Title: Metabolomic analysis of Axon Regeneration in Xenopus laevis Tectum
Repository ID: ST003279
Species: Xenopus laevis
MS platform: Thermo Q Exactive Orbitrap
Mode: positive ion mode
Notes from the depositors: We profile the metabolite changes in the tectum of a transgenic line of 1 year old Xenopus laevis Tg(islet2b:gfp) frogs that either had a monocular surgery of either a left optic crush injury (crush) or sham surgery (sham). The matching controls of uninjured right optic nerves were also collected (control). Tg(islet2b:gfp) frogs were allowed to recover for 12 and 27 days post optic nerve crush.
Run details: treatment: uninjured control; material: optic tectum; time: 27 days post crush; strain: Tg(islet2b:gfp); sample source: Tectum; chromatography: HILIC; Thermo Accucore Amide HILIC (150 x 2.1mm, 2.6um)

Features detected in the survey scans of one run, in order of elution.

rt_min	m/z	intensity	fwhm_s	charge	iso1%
2.82	481.2601	2.4e5	5	-	-
2.82	509.2857	2.4e5	6	-	-
2.82	537.3377	2.4e5	4	1	28
2.82	270.2782	2.3e5	4	-	-
2.82	522.3174	2.3e5	4	1	37
2.82	527.2728	2.3e5	4	-	-
2.82	543.2465	2.3e5	5	-	-
2.82	685.3897	2.2e5	6	-	-
2.82	97.0762	2.2e5	4	-	-
2.82	337.1450	2.2e5	3	-	-
2.82	719.3506	2.1e5	6	-	-
2.82	340.3925	2.1e5	4	1	30
2.82	102.0550	2.1e5	6	-	-
2.82	444.3301	2.1e5	4	-	-
2.82	195.1486	2.0e5	4	-	-
2.82	299.3046	2.0e5	4	-	-
2.82	153.1381	2.0e5	4	-	-
2.82	581.3636	2.0e5	5	1	35
2.82	449.2855	2.0e5	5	-	-
2.82	71.0820	1.9e5	4	-	-
2.82	208.1172	1.9e5	3	-	-
2.82	271.2734	1.9e5	4	1	21
2.82	302.2831	1.9e5	6	-	-
2.82	116.1069	1.9e5	6	-	-
2.82	312.3612	1.8e5	4	-	-
2.82	571.2984	1.8e5	4	1	27
2.82	665.4639	1.8e5	4	-	-
2.82	258.2781	1.8e5	4	-	-
2.82	91.0544	1.7e5	4	-	-
2.82	155.1440	1.7e5	6	-	-
2.82	101.1075	1.7e5	3	-	-
2.82	233.0778	1.7e5	6	-	-
2.82	625.3896	1.7e5	4	1	33
2.82	752.5129	1.6e5	4	-	-
2.82	615.3247	1.6e5	4	-	-
2.82	338.2596	1.5e5	4	1	22
2.82	374.3403	1.5e5	4	-	-
2.82	483.2466	1.5e5	4	-	-
2.82	729.4160	1.4e5	8	-	-
2.82	214.2521	1.3e5	4	-	-
2.82	193.1330	1.3e5	4	-	-
2.82	354.4080	1.3e5	5	-	-
2.82	742.4474	1.3e5	4	-	-
2.82	612.3660	1.3e5	4	-	-
2.82	331.2077	1.2e5	4	-	-
2.82	144.9817	1.2e5	4	-	-
2.82	127.1227	1.2e5	4	-	-
2.82	279.0830	1.1e5	5	-	-
2.82	371.0909	1.1e5	4	-	-
2.82	212.1485	1.1e5	3	-	-
2.82	218.1896	1.1e5	4	-	-
2.82	124.0867	1.1e5	4	-	-
2.82	416.2837	1.1e5	5	-	-
2.82	525.2865	1.1e5	5	1	36
2.82	611.3725	1.0e5	4	-	-
2.82	388.3923	1.0e5	4	-	-
2.84	182.1898	7.5e5	4	-	-
2.84	130.1587	4.8e5	4	-	-
2.84	196.2053	3.6e5	5	1	17
2.84	111.0917	2.6e5	5	-	-
2.84	184.2054	2.4e5	4	-	-
2.84	308.2420	1.8e5	4	-	-
2.84	168.1571	1.7e5	5	-	-
2.84	242.1894	1.5e5	5	-	-
2.84	345.2298	1.4e5	4	-	-
2.84	389.2559	1.4e5	4	-	-
2.84	114.1277	1.2e5	3	-	-
2.84	228.2314	1.0e5	5	-	-
2.94	83.0608	5.1e5	3	-	-
3.00	279.0925	9.4e5	4	1	19
3.00	139.1226	9.1e5	4	1	8
3.00	344.2267	9.1e5	4	1	13
3.00	263.0881	8.5e5	4	1	20
3.00	346.3093	8.4e5	4	1	26
3.00	95.0607	8.1e5	4	-	-
3.00	388.2527	8.0e5	4	1	19
3.00	305.1560	7.9e5	4	1	13
3.00	352.1813	7.5e5	4	1	22
3.00	87.1002	7.5e5	4	-	-
3.00	141.1382	6.9e5	4	1	6
3.00	432.2789	6.9e5	4	-	-
3.00	300.2007	6.7e5	7	1	14
3.00	353.1441	6.3e5	4	1	24
3.00	228.2679	6.0e5	4	1	18
3.00	111.0917	5.9e5	4	-	-
3.00	273.1663	5.7e5	4	1	13
3.00	326.3770	5.6e5	4	1	24
3.00	184.2055	5.5e5	4	1	15
3.00	102.1279	5.5e5	4	1	9
3.00	196.2054	5.3e5	4	1	14
3.00	217.1041	5.3e5	4	-	-
3.00	318.2782	5.2e5	4	1	23
3.00	261.1301	5.1e5	4	1	14
3.00	532.3827	5.0e5	4	1	31
3.00	349.1821	5.0e5	4	1	12
3.00	118.0862	4.9e5	4	-	-
3.00	118.1226	4.8e5	4	-	-
3.00	203.1749	4.7e5	4	-	-
3.00	123.0790	4.6e5	4	-	-
3.00	103.0949	4.6e5	5	-	-
3.00	664.4608	4.2e5	4	-	-
3.00	314.3043	4.1e5	4	1	14
3.00	97.0763	4.1e5	4	-	-
3.00	228.2315	4.1e5	4	1	12
3.00	313.3202	4.1e5	4	1	22
3.00	312.2886	3.9e5	4	1	20
3.00	368.4239	3.8e5	4	1	24
3.00	285.2892	3.7e5	4	-	-
3.00	393.2081	3.7e5	4	-	-
3.00	242.2835	3.6e5	4	1	17
3.00	520.3311	3.6e5	4	-	-
3.00	285.3273	3.4e5	4	1	16
3.00	324.1501	3.4e5	4	1	24
3.00	328.2318	3.4e5	4	1	16
3.00	271.2735	3.4e5	4	1	10
3.00	277.1131	3.4e5	4	1	15
3.00	488.3566	3.2e5	4	1	38
3.00	258.2783	3.2e5	4	1	16
3.00	153.1382	3.2e5	4	-	-
3.00	366.2910	3.2e5	4	1	16
3.00	296.2938	3.1e5	4	1	19
3.00	270.3146	3.1e5	4	1	13
3.00	208.1174	3.1e5	4	-	-
3.00	299.3048	3.1e5	4	1	21
3.00	365.1561	3.0e5	4	-	-
3.00	195.1487	3.0e5	4	1	13
3.00	348.3249	2.8e5	4	1	19
3.00	87.0920	2.8e5	4	-	-
3.00	313.1974	2.8e5	4	-	-
3.00	312.3614	2.8e5	4	-	-
3.00	270.2784	2.7e5	4	-	-
3.00	137.0455	2.7e5	4	-	-
3.00	308.2421	2.6e5	4	1	14
3.00	338.2597	2.5e5	4	-	-
3.00	566.3437	2.5e5	4	1	34
3.00	101.1075	2.5e5	4	-	-
3.00	708.4871	2.4e5	4	1	48
3.00	654.3957	2.4e5	4	1	32
3.00	610.3697	2.4e5	4	1	37
3.00	409.1821	2.3e5	4	-	-
3.00	182.1032	2.3e5	4	-	-
3.00	132.1017	2.3e5	4	-	-
3.00	116.1070	2.3e5	4	-	-
3.00	493.3119	2.3e5	4	1	18
3.00	187.1436	2.2e5	4	-	-
3.00	124.0868	2.2e5	4	-	-
3.00	597.3381	2.2e5	4	1	43
3.00	522.3177	2.1e5	4	1	25
3.00	91.0544	2.1e5	4	-	-
3.00	553.3120	2.1e5	4	1	35
3.00	337.1453	2.1e5	4	1	20
3.00	337.2395	2.0e5	4	-	-
3.00	577.4121	2.0e5	4	1	33
3.00	342.3356	2.0e5	4	-	-
3.00	180.1742	1.9e5	4	-	-
3.00	321.1299	1.9e5	4	1	20
3.00	641.3642	1.9e5	4	-	-
3.00	240.1798	1.9e5	4	-	-
3.00	114.1277	1.9e5	4	-	-
3.00	340.3926	1.8e5	4	-	-
3.00	631.2990	1.8e5	4	-	-
3.00	245.1641	1.8e5	4	-	-
3.00	372.2580	1.7e5	4	-	-
3.00	374.3404	1.7e5	4	1	27
3.00	444.3305	1.7e5	4	-	-
3.00	102.0552	1.7e5	4	-	-
3.00	155.1175	1.7e5	4	-	-
3.00	331.2079	1.7e5	4	-	-
3.00	193.1331	1.6e5	4	-	-
3.00	685.3903	1.6e5	4	-	-
3.00	119.1178	1.6e5	4	-	-
3.00	127.1228	1.6e5	4	-	-
3.00	302.2834	1.6e5	4	-	-
3.00	336.2732	1.6e5	4	-	-
3.00	330.3143	1.5e5	4	-	-
3.00	537.3381	1.5e5	4	1	50
3.00	71.0820	1.5e5	4	-	-
3.00	279.0833	1.5e5	4	-	-
3.00	453.2079	1.5e5	4	1	40
3.00	581.3638	1.5e5	4	1	41
3.00	277.1042	1.5e5	4	-	-
3.00	698.4219	1.5e5	4	1	40
3.00	81.9883	1.4e5	5	-	-
3.00	752.5131	1.4e5	4	1	41
3.00	240.2314	1.4e5	4	-	-
3.00	675.3252	1.4e5	6	-	-
3.00	316.2109	1.4e5	4	-	-
3.00	286.3095	1.4e5	4	-	-
3.00	212.1486	1.4e5	4	-	-
3.00	497.2342	1.4e5	4	-	-
3.00	242.1895	1.4e5	4	-	-
3.00	625.3903	1.3e5	4	1	42
3.00	150.1274	1.3e5	4	-	-
3.00	205.0789	1.3e5	4	-	-
3.00	296.2423	1.3e5	7	-	-
3.00	587.2731	1.3e5	4	-	-
3.00	144.9818	1.3e5	4	-	-
3.00	509.2861	1.2e5	5	-	-
3.00	371.0912	1.2e5	4	-	-
3.00	516.3880	1.2e5	4	1	30
3.00	129.1384	1.2e5	4	-	-
3.00	272.2939	1.2e5	4	-	-
3.00	230.2472	1.2e5	4	-	-
3.00	255.1559	1.2e5	5	-	-
3.00	250.2006	1.2e5	4	-	-
3.00	527.2728	1.2e5	4	-	-
3.00	148.0964	1.2e5	4	-	-
3.00	388.3925	1.2e5	4	-	-
3.00	348.2092	1.1e5	4	-	-
3.00	571.2989	1.1e5	6	-	-
3.00	254.2835	1.1e5	5	-	-
3.00	158.1536	1.1e5	4	-	-
3.00	90.0917	1.1e5	4	-	-
3.00	449.2857	1.1e5	4	-	-
3.00	543.2467	1.1e5	12	-	-
3.00	238.2157	1.1e5	4	-	-
3.00	472.3617	1.1e5	4	-	-
3.00	340.3563	1.1e5	4	-	-
3.00	280.2992	1.1e5	5	-	-
3.00	99.0555	1.1e5	7	-	-
3.00	155.1441	1.1e5	5	-	-
3.00	541.2604	1.0e5	5	-	-
3.00	334.2860	1.0e5	4	-	-
3.00	200.2367	1.0e5	4	-	-
3.00	172.1691	1.0e5	5	-	-
3.00	408.2438	1.0e5	4	-	-
3.10	103.0948	1.4e5	4	-	-
3.12	167.1537	8.9e5	8	-	-
3.12	100.1122	5.3e5	7	-	-
3.12	81.0451	1.1e5	7	-	-
3.12	115.1229	1.1e5	16	-	-
3.24	146.1171	5.6e5	4	1	7
3.24	360.3610	5.1e5	4	1	27
3.24	318.2910	4.5e5	6	1	19
3.24	282.3146	4.1e5	4	1	22
3.24	279.0923	3.9e5	7	1	17
3.24	346.3091	2.5e5	4	1	29
3.24	118.0862	2.1e5	4	-	-
3.24	273.1662	2.1e5	4	1	10
3.24	217.1040	2.0e5	4	-	-
3.24	156.1379	1.8e5	4	-	-
3.24	318.2780	1.6e5	5	-	-
3.24	261.1299	1.6e5	4	-	-
3.24	208.1173	1.3e5	4	-	-
3.24	326.3769	1.2e5	5	1	28
3.24	203.1748	1.1e5	4	-	-
3.24	258.2782	1.1e5	6	1	17
3.24	296.2937	1.1e5	4	-	-
3.24	313.1973	1.1e5	5	-	-
3.29	142.1586	5.5e5	7	-	-
3.36	105.1105	4.1e5	5	-	-
3.36	87.1002	1.6e5	5	-	-
3.40	83.0608	1.0e6	5	-	-
3.40	105.0424	9.2e5	5	1	4
3.40	146.1172	3.0e5	6	1	8
3.40	282.3147	2.7e5	6	1	19
3.40	79.9902	2.1e5	6	-	-
3.40	118.0862	1.6e5	5	-	-
3.40	69.0453	1.6e5	6	-	-
3.40	95.0607	1.5e5	6	-	-
3.40	81.0452	1.3e5	5	-	-
3.40	123.0790	1.3e5	5	-	-
3.54	300.3250	1.1e6	4	1	22
3.54	88.1124	9.8e5	4	1	5
3.54	79.9901	8.8e5	4	-	-
3.54	141.1382	8.3e5	4	1	10
3.54	282.3146	7.5e5	4	1	20
3.54	140.1430	7.4e5	4	1	9
3.54	146.1171	7.1e5	4	1	9
3.54	360.3611	6.7e5	4	1	25
3.54	318.2911	5.1e5	4	1	19
3.54	233.2005	4.6e5	4	1	18
3.54	87.0920	4.1e5	4	-	-
3.54	102.1279	3.5e5	4	-	-
3.54	346.3092	3.4e5	4	1	23
3.54	263.0880	3.3e5	4	1	20
3.54	285.2891	3.3e5	4	1	24
3.54	576.4087	3.1e5	4	1	36
3.54	344.2267	3.1e5	4	1	16
3.54	248.2212	3.0e5	4	1	12
3.54	313.3201	2.9e5	4	1	24
3.54	305.1560	2.9e5	4	1	13
3.54	314.3042	2.9e5	4	1	25
3.54	388.2527	2.9e5	4	1	17
3.54	353.1440	2.8e5	4	1	25
3.54	532.3826	2.7e5	5	1	28
3.54	620.4348	2.7e5	5	1	34
3.54	271.2734	2.7e5	4	1	16
3.54	95.0606	2.7e5	4	-	-
3.54	300.2007	2.7e5	5	1	11
3.54	97.0762	2.5e5	4	-	-
3.54	228.2679	2.3e5	4	1	17
3.54	296.2937	2.3e5	4	1	21
3.54	432.2789	2.3e5	5	1	23
3.54	261.1300	2.3e5	4	1	8
3.54	299.3047	2.2e5	4	1	24
3.54	203.1748	2.2e5	4	-	-
3.54	318.2781	2.1e5	4	1	28
3.54	69.0453	2.0e5	4	-	-
3.54	312.2885	1.9e5	4	1	22
3.54	326.3769	1.9e5	4	1	17
3.54	349.1820	1.8e5	4	1	16
3.54	420.2435	1.7e5	4	1	20
3.54	155.1538	1.7e5	4	-	-
3.54	664.4608	1.7e5	5	1	57
3.54	488.3565	1.7e5	4	1	33
3.54	708.4869	1.6e5	5	1	39
3.54	81.0452	1.6e5	4	-	-
3.54	123.0790	1.6e5	4	-	-
3.54	270.2782	1.5e5	4	-	-
3.54	277.1131	1.5e5	4	1	24
3.54	324.1500	1.4e5	4	1	24
3.54	493.3119	1.4e5	4	1	27
3.54	348.3249	1.3e5	4	1	30
3.54	121.0161	1.3e5	7	-	-
3.54	101.1075	1.3e5	4	-	-
3.54	368.4238	1.3e5	4	1	31
3.54	393.2080	1.2e5	4	1	22
3.54	520.3311	1.2e5	5	-	-
3.54	378.1968	1.2e5	4	1	21
3.54	196.1690	1.2e5	4	-	-
3.54	242.2834	1.2e5	4	-	-
3.54	156.1379	1.2e5	4	-	-
3.54	285.3270	1.2e5	4	-	-
3.54	116.1069	1.1e5	4	-	-
3.54	566.3436	1.1e5	4	1	28
3.54	610.3695	1.1e5	4	1	37
3.54	337.1452	1.1e5	4	1	23
3.54	597.3379	1.1e5	4	-	-
3.54	115.1229	1.1e5	4	-	-
3.54	316.3200	1.1e5	4	-	-
3.54	328.2318	1.1e5	4	1	16
3.54	342.3355	1.1e5	4	-	-
3.54	365.1560	1.1e5	4	-	-
3.54	537.3380	1.0e5	4	1	30
3.54	553.3117	1.0e5	4	-	-
3.55	125.1071	8.4e5	5	1	7
3.55	113.1073	7.9e5	4	1	6
3.55	139.1226	7.9e5	5	1	8
3.55	111.0917	5.8e5	5	1	4
3.55	153.1382	5.7e5	5	1	13
3.55	130.1588	5.5e5	5	1	9
3.55	279.0924	5.2e5	4	1	17
3.55	195.1486	4.5e5	4	1	8
3.55	182.1898	4.5e5	5	1	12
3.55	118.0862	4.1e5	3	-	-
3.55	352.1812	4.1e5	4	1	22
3.55	217.1040	3.7e5	3	1	11
3.55	273.1663	3.5e5	3	1	11
3.55	126.1275	2.9e5	5	1	9
3.55	155.1174	2.9e5	3	-	-
3.55	196.2054	2.8e5	5	1	14
3.55	118.1226	2.6e5	4	-	-
3.55	208.1173	2.6e5	4	-	-
3.55	127.1228	2.4e5	5	-	-
3.55	476.3049	2.2e5	5	-	-
3.55	313.1974	2.1e5	3	1	13
3.55	158.1535	1.8e5	4	-	-
3.55	308.2420	1.7e5	5	1	15
3.55	760.5827	1.6e5	5	1	51
3.55	732.5515	1.5e5	5	1	47
3.55	240.1798	1.5e5	4	-	-
3.55	215.1248	1.5e5	3	-	-
3.55	136.1118	1.4e5	3	-	-
3.55	114.1277	1.4e5	5	-	-
3.55	250.2006	1.3e5	4	-	-
3.55	296.2422	1.3e5	4	-	-
3.55	193.1330	1.2e5	3	-	-
3.55	132.1016	1.1e5	3	-	-
3.55	272.1847	1.1e5	4	-	-
3.55	143.1175	1.1e5	5	-	-
3.55	336.2732	1.1e5	3	-	-
3.55	216.1952	1.1e5	3	-	-
3.64	146.1172	1.0e6	3	1	7
3.64	300.3251	9.5e5	5	1	19
3.64	282.3147	8.9e5	4	1	20
3.64	125.1071	8.4e5	8	1	7
3.64	113.1073	8.3e5	5	1	6
3.64	140.1430	6.5e5	5	1	9
3.64	139.1226	6.5e5	8	1	8
3.64	153.1382	6.3e5	8	1	9
3.64	360.3612	6.3e5	5	1	26
3.64	233.2005	5.3e5	5	1	14
3.64	130.1588	4.4e5	6	1	11
3.64	126.1276	4.2e5	5	1	8
3.64	79.9902	4.2e5	4	-	-
3.64	263.0881	3.7e5	5	1	16
3.64	305.1560	3.7e5	5	1	13
3.64	118.0862	3.5e5	5	-	-
3.64	95.0607	3.5e5	4	-	-
3.64	273.1663	3.4e5	5	1	11
3.64	118.1226	3.2e5	8	-	-
3.64	217.1040	3.1e5	5	-	-
3.64	346.3093	3.1e5	5	1	21
3.64	353.1441	2.9e5	5	1	27
3.64	87.1002	2.7e5	4	-	-
3.64	261.1300	2.7e5	5	1	8
3.64	87.0920	2.6e5	4	-	-
3.64	203.1749	2.6e5	4	-	-
3.64	314.3042	2.4e5	5	1	22
